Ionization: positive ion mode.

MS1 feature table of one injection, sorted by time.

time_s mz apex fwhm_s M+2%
1029 584.561 3.6e1 5 -
1029 541.509 3.0e1 2 -
1029 499.462 1.4e1 5 -
1029 582.549 8.3e1 11 -
1029 616.528 7.9e1 14 -
1029 524.474 6.3e1 13 -
1029 680.631 6.2e1 4 -
1029 672.587 6.0e1 10 -
1029 562.496 5.8e1 3 -
1029 628.528 5.8e1 9 -
1029 413.242 5.4e1 7 -
1029 684.155 4.9e1 5 -
1029 617.539 4.7e1 6 -
1029 626.596 4.6e1 6 -
1029 661.594 4.4e1 5 -
1029 601.504 3.8e1 4 -
1029 684.588 3.8e1 8 -
1029 487.329 3.5e1 4 -
1029 571.447 3.1e1 14 -
1029 555.514 3.0e1 5 -
1029 494.432 2.8e1 5 -
1029 217.101 1.6e1 6 -
1030 607.545 7.9e1 22 -
1030 690.622 7.4e1 23 -
1030 574.492 6.3e1 7 -
1030 637.585 5.5e1 3 -
1030 575.478 5.5e1 4 -
1030 522.462 5.1e1 6 -
1030 512.484 3.8e1 7 -
1030 586.499 3.7e1 4 -
1030 671.565 3.5e1 3 -
1030 859.526 3.1e1 4 -
1030 469.897 2.9e1 6 -
1030 514.495 2.1e1 9 -
1030 958.465 1.9e1 5 -
1030 566.838 1.8e1 4 -
1030 604.525 8.3e1 4 -
1030 590.519 8.2e1 19 -
1030 420.298 5.8e1 8 -
1030 579.521 5.6e1 11 -
